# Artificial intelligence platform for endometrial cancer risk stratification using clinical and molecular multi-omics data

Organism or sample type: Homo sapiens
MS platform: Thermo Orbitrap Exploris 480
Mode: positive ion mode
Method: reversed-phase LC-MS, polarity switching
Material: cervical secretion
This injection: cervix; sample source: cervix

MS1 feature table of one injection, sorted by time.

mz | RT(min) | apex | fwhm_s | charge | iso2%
305.157 | 0.74 | 6.4e5 | 15 | - | -
243.919 | 0.74 | 6.2e5 | 5 | - | -
463.773 | 0.74 | 6.2e5 | 5 | - | -
401.820 | 0.74 | 5.8e5 | 5 | - | -
239.106 | 0.74 | 5.7e5 | 3 | - | -
495.721 | 0.74 | 5.7e5 | 5 | - | -
173.042 | 0.74 | 5.5e5 | 3 | - | -
846.339 | 0.74 | 5.5e5 | 4 | - | -
653.623 | 0.74 | 5.5e5 | 5 | - | -
279.048 | 0.74 | 5.4e5 | 5 | - | -
517.736 | 0.74 | 5.3e5 | 3 | - | -
669.597 | 0.74 | 5.3e5 | 3 | - | -
459.778 | 0.74 | 5.2e5 | 4 | - | -
577.693 | 0.74 | 5.2e5 | 5 | - | -
579.690 | 0.74 | 5.2e5 | 3 | - | -
834.358 | 0.74 | 5.1e5 | 4 | - | -
317.851 | 0.74 | 5.1e5 | 5 | - | -
420.660 | 0.74 | 5.0e5 | 5 | - | -
329.923 | 0.74 | 4.9e5 | 4 | - | -
694.479 | 0.74 | 4.8e5 | 3 | - | -
463.812 | 0.74 | 4.8e5 | 4 | - | -
551.683 | 0.74 | 4.7e5 | 5 | - | -
349.110 | 0.74 | 4.7e5 | 6 | - | -
711.581 | 0.74 | 4.5e5 | 3 | - | -
521.732 | 0.74 | 4.5e5 | 5 | - | -
727.554 | 0.74 | 4.4e5 | 3 | - | -
667.600 | 0.74 | 4.4e5 | 3 | - | -
178.009 | 0.74 | 4.4e5 | 5 | - | -
885.455 | 0.74 | 4.3e5 | 3 | - | -
83.060 | 0.74 | 4.3e5 | 19 | - | -
277.090 | 0.74 | 4.3e5 | 4 | - | -
613.635 | 0.74 | 4.2e5 | 4 | - | -
405.814 | 0.74 | 4.1e5 | 5 | - | -
784.440 | 0.74 | 3.9e5 | 4 | - | -
494.646 | 0.74 | 3.8e5 | 4 | - | -
491.727 | 0.74 | 3.8e5 | 5 | - | -
844.340 | 0.74 | 3.7e5 | 4 | - | -
375.810 | 0.74 | 3.5e5 | 4 | - | -
405.853 | 0.74 | 3.3e5 | 3 | - | -
160.133 | 0.76 | 3.8e6 | 3 | - | -
254.824 | 0.76 | 3.3e6 | 5 | - | -
198.862 | 0.76 | 2.8e6 | 5 | - | -
258.818 | 0.76 | 2.3e6 | 5 | - | -
705.185 | 0.76 | 2.3e6 | 3 | 1 | -
446.670 | 0.76 | 2.3e6 | 5 | - | -
272.795 | 0.76 | 2.3e6 | 5 | - | -
506.626 | 0.76 | 2.2e6 | 5 | - | -
390.709 | 0.76 | 2.0e6 | 5 | - | -
102.055 | 0.76 | 1.9e6 | 7 | - | -
270.798 | 0.76 | 1.9e6 | 5 | - | -
448.667 | 0.76 | 1.8e6 | 5 | - | -
564.585 | 0.76 | 1.7e6 | 5 | - | -
372.738 | 0.76 | 1.6e6 | 5 | - | -
816.387 | 0.76 | 1.5e6 | 5 | - | -
798.416 | 0.76 | 1.5e6 | 5 | - | -
432.693 | 0.76 | 1.5e6 | 5 | - | -
566.582 | 0.76 | 1.4e6 | 4 | - | -
522.600 | 0.76 | 1.4e6 | 5 | - | -
580.559 | 0.76 | 1.3e6 | 5 | - | -
450.664 | 0.76 | 1.3e6 | 5 | - | -
638.517 | 0.76 | 1.3e6 | 3 | - | -
812.393 | 0.76 | 1.3e6 | 5 | - | -
508.623 | 0.76 | 1.2e6 | 5 | - | -
386.715 | 0.76 | 1.2e6 | 5 | - | -
582.556 | 0.76 | 1.2e6 | 5 | - | -
490.652 | 0.76 | 1.2e6 | 5 | - | -
520.603 | 0.76 | 1.1e6 | 5 | - | -
622.543 | 0.76 | 1.1e6 | 5 | - | -
274.792 | 0.76 | 1.1e6 | 6 | - | -
796.419 | 0.76 | 1.1e6 | 5 | - | -
747.169 | 0.76 | 1.1e6 | 3 | - | -
562.587 | 0.76 | 1.1e6 | 5 | - | -
488.655 | 0.76 | 1.1e6 | 5 | - | -
624.541 | 0.76 | 1.0e6 | 5 | - | -
464.642 | 0.76 | 1.0e6 | 5 | - | -
828.367 | 0.76 | 9.4e5 | 4 | - | -
578.561 | 0.76 | 9.3e5 | 5 | - | -
444.674 | 0.76 | 8.9e5 | 5 | - | -
312.782 | 0.76 | 8.7e5 | 5 | - | -
286.772 | 0.76 | 8.7e5 | 5 | - | -
428.699 | 0.76 | 8.4e5 | 4 | - | -
120.065 | 0.76 | 8.4e5 | 7 | - | -
492.649 | 0.76 | 8.2e5 | 4 | - | -
548.611 | 0.76 | 8.1e5 | 5 | - | -
213.955 | 0.76 | 8.0e5 | 6 | - | -
461.776 | 0.76 | 8.0e5 | 5 | - | -
316.776 | 0.76 | 7.9e5 | 5 | - | -
214.836 | 0.76 | 7.9e5 | 7 | - | -
392.706 | 0.76 | 7.9e5 | 5 | - | -
698.473 | 0.76 | 7.8e5 | 4 | - | -
620.546 | 0.76 | 6.8e5 | 5 | - | -
408.680 | 0.76 | 6.7e5 | 5 | - | -
802.409 | 0.76 | 6.6e5 | 5 | - | -
810.396 | 0.76 | 6.6e5 | 5 | - | -
159.076 | 0.76 | 6.6e5 | 3 | - | -
818.384 | 0.76 | 6.4e5 | 4 | - | -
680.502 | 0.76 | 6.3e5 | 4 | - | -
700.470 | 0.76 | 6.2e5 | 4 | - | -
654.491 | 0.76 | 5.8e5 | 4 | - | -
568.579 | 0.76 | 5.5e5 | 4 | - | -
682.500 | 0.76 | 5.0e5 | 4 | - | -
656.489 | 0.76 | 5.0e5 | 3 | - | -
826.370 | 0.76 | 4.9e5 | 4 | - | -
848.335 | 0.76 | 4.8e5 | 4 | - | -
794.423 | 0.76 | 4.8e5 | 4 | - | -
594.536 | 0.76 | 4.4e5 | 4 | - | -
377.807 | 0.76 | 4.3e5 | 5 | - | -
486.658 | 0.76 | 4.2e5 | 4 | - | -
553.679 | 0.76 | 4.2e5 | 5 | - | -
104.071 | 0.76 | 3.7e5 | 5 | - | -
134.027 | 0.76 | 3.6e5 | 3 | - | -
889.452 | 0.76 | 3.5e5 | 3 | - | -
319.848 | 0.76 | 3.4e5 | 5 | - | -
72.081 | 0.77 | 2.4e6 | 2 | - | -
252.078 | 0.77 | 1.9e6 | 3 | - | -
268.052 | 0.77 | 1.8e6 | 3 | - | -
430.696 | 0.77 | 1.7e6 | 5 | - | -
288.769 | 0.77 | 1.3e6 | 5 | - | -
314.779 | 0.77 | 1.2e6 | 5 | - | -
197.053 | 0.77 | 1.1e6 | 5 | - | -
800.414 | 0.77 | 1.0e6 | 5 | - | -
200.859 | 0.77 | 8.2e5 | 6 | - | -
175.108 | 0.77 | 7.7e5 | 4 | - | -
434.691 | 0.77 | 7.5e5 | 5 | - | -
402.689 | 0.77 | 7.1e5 | 4 | - | -
140.903 | 0.77 | 6.8e5 | 7 | - | -
550.608 | 0.77 | 6.6e5 | 4 | - | -
696.476 | 0.77 | 6.4e5 | 4 | - | -
538.574 | 0.77 | 6.2e5 | 5 | - | -
606.570 | 0.77 | 6.0e5 | 3 | - | -
88.022 | 0.77 | 5.8e5 | 7 | - | -
466.639 | 0.77 | 5.8e5 | 5 | - | -
584.553 | 0.77 | 5.3e5 | 4 | - | -
480.616 | 0.77 | 5.1e5 | 3 | - | -
540.571 | 0.77 | 3.7e5 | 3 | - | -
684.496 | 0.77 | 3.7e5 | 3 | - | -
608.567 | 0.77 | 3.3e5 | 4 | - | -
223.064 | 0.78 | 4.2e6 | 5 | - | -
355.070 | 0.78 | 4.1e6 | 7 | 1 | 21
186.106 | 0.78 | 3.6e6 | 3 | - | -
196.865 | 0.78 | 2.5e6 | 7 | - | -
203.114 | 0.78 | 2.2e6 | 3 | - | -
332.095 | 0.78 | 2.1e6 | 7 | 1 | -
388.712 | 0.78 | 2.0e6 | 5 | - | -
81.070 | 0.78 | 1.8e6 | 5 | - | -
299.062 | 0.78 | 1.7e6 | 3 | - | -
258.110 | 0.78 | 1.5e6 | 9 | - | -
406.683 | 0.78 | 1.5e6 | 5 | - | -
374.735 | 0.78 | 1.3e6 | 5 | - | -
851.263 | 0.78 | 1.2e6 | 3 | - | -
225.043 | 0.78 | 1.1e6 | 5 | - | -
231.048 | 0.78 | 1.1e6 | 5 | - | -
524.597 | 0.78 | 9.9e5 | 5 | - | -
462.644 | 0.78 | 9.7e5 | 5 | - | -
138.906 | 0.78 | 9.7e5 | 6 | - | -
370.741 | 0.78 | 7.8e5 | 5 | - | -
227.022 | 0.78 | 6.9e5 | 4 | - | -
224.063 | 0.78 | 6.8e5 | 3 | - | -
376.732 | 0.78 | 6.8e5 | 5 | - | -
297.083 | 0.78 | 6.7e5 | 5 | - | -
782.443 | 0.78 | 6.4e5 | 5 | - | -
636.521 | 0.78 | 6.2e5 | 5 | - | -
510.620 | 0.78 | 5.9e5 | 5 | - | -
274.060 | 0.78 | 5.8e5 | 3 | - | -
260.815 | 0.78 | 5.3e5 | 5 | - | -
99.081 | 0.78 | 5.2e5 | 6 | - | -
83.086 | 0.78 | 4.9e5 | 6 | - | -
518.606 | 0.78 | 4.9e5 | 4 | - | -
304.743 | 0.78 | 4.9e5 | 5 | - | -
229.001 | 0.78 | 4.7e5 | 7 | - | -
804.481 | 0.78 | 4.6e5 | 3 | - | -
145.050 | 0.79 | 2.5e6 | 3 | - | -
162.050 | 0.79 | 1.6e6 | 3 | - | -
88.112 | 0.79 | 9.2e5 | 5 | - | -
598.530 | 0.79 | 6.5e5 | 4 | - | -
546.614 | 0.79 | 6.2e5 | 4 | - | -
205.120 | 0.79 | 5.3e5 | 3 | - | -
314.085 | 0.79 | 5.2e5 | 5 | - | -
95.086 | 0.79 | 4.8e5 | 8 | - | -
788.507 | 0.79 | 4.4e5 | 3 | - | -
73.065 | 0.79 | 3.7e5 | 5 | - | -
132.066 | 0.79 | 3.4e5 | 8 | - | -
162.076 | 0.80 | 2.0e6 | 4 | - | -
203.139 | 0.80 | 1.5e6 | 3 | - | -
132.987 | 0.80 | 4.7e5 | 9 | - | -
217.068 | 0.81 | 1.1e6 | 3 | - | -
238.165 | 0.81 | 9.0e5 | 5 | - | -
216.171 | 0.81 | 8.9e5 | 3 | - | -
119.019 | 0.81 | 6.1e5 | 6 | - | -
132.958 | 0.81 | 4.5e5 | 7 | - | -
701.086 | 0.82 | 2.6e6 | 3 | 1 | -
282.120 | 0.82 | 2.4e6 | 3 | - | -
291.070 | 0.82 | 2.3e6 | 3 | - | -
171.149 | 0.82 | 2.1e6 | 4 | - | -
176.066 | 0.82 | 1.9e6 | 3 | - | -
139.050 | 0.82 | 1.6e6 | 3 | - | -
723.068 | 0.82 | 1.6e6 | 3 | 1 | -
226.045 | 0.82 | 1.6e6 | 3 | - | -
231.084 | 0.82 | 1.5e6 | 3 | - | -
230.186 | 0.82 | 1.4e6 | 3 | - | -
216.098 | 0.82 | 1.1e6 | 3 | - | -
267.059 | 0.82 | 1.1e6 | 3 | - | -
119.049 | 0.82 | 1.1e6 | 3 | - | -
246.109 | 0.82 | 1.0e6 | 6 | - | -
288.203 | 0.82 | 9.7e5 | 3 | - | -
261.095 | 0.82 | 9.3e5 | 3 | - | -
290.086 | 0.82 | 9.0e5 | 3 | - | -
159.050 | 0.82 | 9.0e5 | 3 | - | -
147.044 | 0.82 | 8.2e5 | 3 | - | -
375.224 | 0.82 | 7.6e5 | 3 | - | -
177.061 | 0.82 | 7.5e5 | 7 | - | -
175.028 | 0.82 | 7.4e5 | 3 | - | -
234.981 | 0.82 | 7.3e5 | 3 | - | -
184.058 | 0.82 | 7.2e5 | 3 | - | -
213.000 | 0.82 | 6.6e5 | 3 | - | -
194.022 | 0.82 | 5.9e5 | 3 | - | -
174.014 | 0.82 | 5.9e5 | 3 | - | -
219.134 | 0.82 | 5.9e5 | 4 | - | -
97.028 | 0.82 | 5.6e5 | 4 | - | -
158.081 | 0.82 | 5.1e5 | 3 | - | -
227.103 | 0.82 | 3.6e5 | 3 | - | -
198.085 | 0.82 | 3.5e5 | 3 | - | -
679.105 | 0.83 | 4.4e6 | 3 | 1 | 10
132.138 | 0.83 | 4.3e6 | 3 | - | -
484.116 | 0.83 | 4.1e6 | 3 | 1 | -
165.055 | 0.83 | 4.0e6 | 3 | - | -
126.022 | 0.83 | 3.2e6 | 11 | - | -
262.129 | 0.83 | 3.1e6 | 3 | - | -
173.078 | 0.83 | 3.1e6 | 3 | - | -
838.914 | 0.83 | 3.1e6 | 3 | 1 | -
130.086 | 0.83 | 3.0e6 | 9 | - | -
84.081 | 0.83 | 3.0e6 | 10 | - | -
308.081 | 0.83 | 2.9e6 | 3 | 2 | -
917.801 | 0.83 | 2.7e6 | 5 | 1 | 42
159.028 | 0.83 | 2.6e6 | 3 | - | -
136.076 | 0.83 | 2.5e6 | 3 | - | -
118.123 | 0.83 | 2.5e6 | 4 | - | -
150.058 | 0.83 | 2.4e6 | 3 | - | -
370.052 | 0.83 | 2.3e6 | 4 | - | -
262.165 | 0.83 | 2.2e6 | 3 | - | -
651.114 | 0.83 | 2.0e6 | 3 | - | -
133.032 | 0.83 | 1.9e6 | 3 | - | -
347.025 | 0.83 | 1.9e6 | 3 | - | -
664.116 | 0.83 | 1.9e6 | 3 | - | -
695.078 | 0.83 | 1.8e6 | 3 | 1 | -
91.321 | 0.83 | 1.8e6 | 3 | - | -
74.060 | 0.83 | 1.8e6 | 12 | - | -
93.764 | 0.83 | 1.7e6 | 4 | - | -
152.057 | 0.83 | 1.7e6 | 3 | - | -
803.876 | 0.83 | 1.6e6 | 3 | - | -
298.570 | 0.83 | 1.6e6 | 3 | - | -
87.100 | 0.83 | 1.4e6 | 3 | - | -
123.044 | 0.83 | 1.4e6 | 3 | - | -
344.059 | 0.83 | 1.3e6 | 3 | - | -
198.037 | 0.83 | 1.3e6 | 3 | - | -
673.097 | 0.83 | 1.2e6 | 3 | - | -
282.191 | 0.83 | 1.2e6 | 3 | - | -
333.086 | 0.83 | 1.2e6 | 3 | - | -
990.867 | 0.83 | 1.2e6 | 3 | - | -
123.055 | 0.83 | 1.2e6 | 4 | - | -
186.087 | 0.83 | 1.2e6 | 3 | - | -
270.958 | 0.83 | 1.1e6 | 3 | - | -
392.034 | 0.83 | 1.1e6 | 3 | - | -
717.060 | 0.83 | 9.9e5 | 3 | - | -
102.091 | 0.83 | 9.6e5 | 11 | - | -
442.190 | 0.83 | 9.6e5 | 3 | - | -
420.209 | 0.83 | 9.5e5 | 3 | - | -
538.127 | 0.83 | 9.4e5 | 3 | - | -
128.071 | 0.83 | 9.3e5 | 3 | - | -
104.053 | 0.83 | 9.1e5 | 3 | - | -
290.135 | 0.83 | 9.0e5 | 3 | - | -
95.539 | 0.83 | 8.6e5 | 4 | - | -
76.039 | 0.83 | 8.6e5 | 7 | - | -
564.050 | 0.83 | 7.3e5 | 3 | - | -
185.165 | 0.83 | 7.1e5 | 3 | - | -
686.098 | 0.83 | 7.1e5 | 3 | - | -
586.032 | 0.83 | 7.0e5 | 3 | - | -
211.101 | 0.83 | 6.8e5 | 3 | - | -
739.043 | 0.83 | 6.7e5 | 4 | - | -
322.055 | 0.83 | 6.5e5 | 3 | - | -
274.092 | 0.83 | 6.4e5 | 5 | - | -
186.112 | 0.83 | 6.0e5 | 5 | - | -
155.081 | 0.83 | 5.9e5 | 2 | - | -
166.072 | 0.83 | 5.9e5 | 4 | - | -
717.972 | 0.83 | 5.6e5 | 4 | - | -
189.123 | 0.83 | 5.4e5 | 4 | - | -
70.572 | 0.83 | 5.4e5 | 3 | - | -
100.076 | 0.83 | 5.2e5 | 3 | - | -
134.045 | 0.83 | 5.1e5 | 7 | - | -
968.942 | 0.83 | 4.6e5 | 3 | - | -
730.824 | 0.83 | 4.5e5 | 4 | - | -
82.065 | 0.83 | 4.3e5 | 5 | - | -
215.139 | 0.83 | 4.3e5 | 3 | - | -
326.057 | 0.83 | 4.1e5 | 3 | - | -
1021.737 | 0.83 | 3.9e5 | 4 | - | -
100.204 | 0.83 | 3.7e5 | 3 | - | -
80.050 | 0.85 | 2.9e6 | 5 | - | -
959.786 | 0.85 | 1.9e6 | 5 | - | -
961.784 | 0.85 | 1.3e6 | 5 | - | -
369.007 | 0.85 | 9.8e5 | 3 | - | -
138.091 | 0.85 | 9.7e5 | 3 | - | -
215.016 | 0.85 | 8.3e5 | 33 | - | -
146.154 | 0.85 | 7.9e5 | 4 | - | -
1077.699 | 0.85 | 4.1e5 | 5 | - | -
88.039 | 0.85 | 4.1e5 | 10 | - | -
93.875 | 0.85 | 3.8e5 | 3 | - | -
1017.745 | 0.86 | 9.9e5 | 5 | 1 | 100
158.154 | 0.86 | 7.2e5 | 4 | - | -
300.695 | 0.86 | 4.8e5 | 3 | - | -
98.975 | 0.87 | 2.3e6 | 11 | - | -
98.512 | 0.87 | 6.9e5 | 12 | - | -
439.426 | 0.87 | 6.2e5 | 5 | - | -
273.962 | 0.87 | 3.5e5 | 3 | - | -
147.113 | 0.88 | 1.1e6 | 37 | - | -
116.107 | 0.88 | 1.0e6 | 13 | - | -
504.629 | 0.88 | 5.6e5 | 5 | - | -
142.948 | 0.88 | 5.5e5 | 19 | - | -
314.780 | 0.88 | 5.1e5 | 7 | - | -
508.623 | 0.88 | 4.4e5 | 5 | - | -
462.644 | 0.88 | 4.4e5 | 5 | - | -
164.920 | 0.88 | 4.2e5 | 7 | - | -
520.603 | 0.88 | 4.0e5 | 6 | - | -
798.416 | 0.88 | 3.9e5 | 3 | - | -
814.390 | 0.88 | 3.7e5 | 7 | - | -
524.597 | 0.88 | 3.7e5 | 5 | - | -
286.772 | 0.88 | 3.4e5 | 7 | - | -
164.930 | 0.89 | 1.5e6 | 15 | - | -
506.626 | 0.89 | 5.4e5 | 6 | - | -
149.018 | 0.89 | 5.2e5 | 4 | - | -
404.686 | 0.89 | 5.1e5 | 6 | - | -
372.738 | 0.89 | 5.0e5 | 7 | - | -
406.683 | 0.89 | 3.9e5 | 7 | - | -
88.023 | 0.90 | 1.4e6 | 10 | - | -
90.526 | 0.90 | 1.0e6 | 19 | - | -
564.585 | 0.90 | 4.0e5 | 6 | - | -
200.859 | 0.90 | 3.8e5 | 7 | - | -
830.364 | 0.90 | 3.5e5 | 6 | - | -
180.904 | 0.91 | 9.6e5 | 12 | - | -
522.600 | 0.91 | 4.7e5 | 6 | - | -
122.081 | 0.92 | 6.0e5 | 18 | - | -
82.537 | 0.94 | 4.0e6 | 13 | - | -
70.013 | 0.95 | 3.0e6 | 7 | - | -
156.077 | 0.95 | 2.1e6 | 35 | - | -
82.014 | 0.95 | 1.5e6 | 14 | - | -
110.071 | 0.95 | 8.1e5 | 32 | - | -
83.536 | 0.95 | 6.1e5 | 13 | - | -
210.134 | 0.95 | 5.7e5 | 15 | - | -
83.038 | 0.95 | 4.9e5 | 11 | - | -
71.531 | 0.95 | 3.4e5 | 6 | - | -
72.028 | 0.96 | 8.0e5 | 9 | - | -
79.520 | 0.96 | 3.6e5 | 15 | - | -
175.119 | 0.98 | 2.9e6 | 55 | - | -
232.154 | 0.98 | 1.0e6 | 23 | - | -
71.530 | 0.98 | 6.8e5 | 17 | - | -
100.024 | 0.99 | 1.0e6 | 11 | - | -
87.004 | 0.99 | 8.0e5 | 17 | - | -
80.948 | 1.02 | 3.5e6 | 4 | - | -
88.023 | 1.02 | 1.1e6 | 9 | - | -
244.954 | 1.02 | 3.9e5 | 13 | - | -
124.024 | 1.03 | 1.9e6 | 12 | - | -
299.009 | 1.06 | 8.1e5 | 12 | - | -
195.011 | 1.06 | 3.6e5 | 13 | - | -
80.948 | 1.07 | 2.2e6 | 6 | - | -
210.989 | 1.07 | 6.0e5 | 13 | - | -
374.995 | 1.07 | 4.6e5 | 12 | - | -
216.014 | 1.07 | 4.3e5 | 35 | - | -
104.992 | 1.08 | 3.6e6 | 18 | - | -
186.995 | 1.08 | 1.5e6 | 36 | - | -
292.993 | 1.08 | 6.2e5 | 11 | - | -
229.000 | 1.08 | 5.1e5 | 13 | - | -
124.024 | 1.09 | 2.4e6 | 5 | - | -
268.999 | 1.09 | 1.6e6 | 35 | - | -
202.969 | 1.12 | 5.0e5 | 35 | - | -
178.059 | 1.12 | 3.9e5 | 25 | - | -
172.094 | 1.13 | 1.5e6 | 29 | 1 | -
119.019 | 1.16 | 1.7e6 | 9 | - | -
176.066 | 1.16 | 8.7e5 | 15 | - | -
347.025 | 1.16 | 4.6e5 | 11 | - | -
88.023 | 1.17 | 1.1e6 | 4 | - | -
124.024 | 1.19 | 2.9e6 | 4 | 1 | 38
144.032 | 1.19 | 1.2e6 | 58 | - | -
144.982 | 1.19 | 3.5e5 | 9 | - | -
218.139 | 1.21 | 3.0e6 | 9 | 1 | -
116.986 | 1.21 | 3.0e6 | 11 | - | -
169.036 | 1.21 | 2.7e6 | 9 | - | -
130.086 | 1.21 | 8.3e5 | 15 | - | -
165.055 | 1.21 | 7.3e5 | 9 | - | -
226.045 | 1.21 | 3.8e5 | 9 | - | -
204.063 | 1.21 | 3.8e5 | 12 | - | -
124.024 | 1.22 | 2.8e6 | 5 | 1 | -
119.019 | 1.22 | 1.8e6 | 27 | - | -
182.081 | 1.22 | 1.4e6 | 9 | 1 | -
158.964 | 1.22 | 1.0e6 | 9 | - | -
212.043 | 1.22 | 8.6e5 | 59 | - | -
136.076 | 1.22 | 7.3e5 | 9 | - | -
188.176 | 1.22 | 3.5e5 | 51 | - | -
123.055 | 1.23 | 9.7e5 | 13 | - | -
179.076 | 1.23 | 4.5e5 | 22 | - | -
695.071 | 1.25 | 6.1e5 | 9 | - | -
298.570 | 1.25 | 6.0e5 | 7 | - | -
